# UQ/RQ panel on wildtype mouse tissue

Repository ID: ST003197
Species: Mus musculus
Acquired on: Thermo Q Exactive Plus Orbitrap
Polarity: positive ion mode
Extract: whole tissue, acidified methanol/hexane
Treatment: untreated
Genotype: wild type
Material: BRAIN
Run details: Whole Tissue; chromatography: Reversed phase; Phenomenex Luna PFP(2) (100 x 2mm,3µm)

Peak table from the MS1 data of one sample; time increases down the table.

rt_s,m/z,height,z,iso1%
168,823.544,3.1e4,-,-
168,851.544,3.0e4,-,-
168,861.631,2.9e4,-,-
169,604.536,4.9e4,-,-
169,764.526,3.9e4,-,-
169,748.547,4.7e4,-,-
169,860.514,6.8e4,-,-
169,821.582,2.8e4,-,-
170,867.534,2.6e4,-,-
170,846.535,2.6e4,-,-
170,889.569,3.6e4,-,-
170,749.536,3.4e4,-,-
170,849.554,2.6e4,-,-
170,813.555,7.5e4,-,-
170,854.561,4.0e4,-,-
170,911.552,2.9e4,-,-
170,906.607,2.7e4,-,-
170,738.565,2.4e4,-,-
170,748.541,6.1e4,-,-
171,848.558,4.4e4,-,-
171,842.558,2.9e4,-,-
171,900.558,2.4e4,-,-
171,890.492,2.6e4,-,-
171,854.577,4.5e4,-,-
171,818.529,4.2e4,-,-
171,860.488,6.5e4,-,-
171,919.541,2.9e4,-,-
171,824.603,2.8e4,-,-
172,708.497,3.5e4,-,-
172,912.551,2.8e4,-,-
172,908.518,2.7e4,-,-
172,889.583,4.5e4,-,-
172,775.535,7.5e4,-,-
172,820.592,6.2e4,-,-
172,821.580,2.9e4,-,-
172,734.843,4.3e4,-,-
172,773.551,3.2e4,-,-
173,852.504,2.6e4,-,-
173,760.809,7.1e4,-,-
173,822.548,4.7e4,-,-
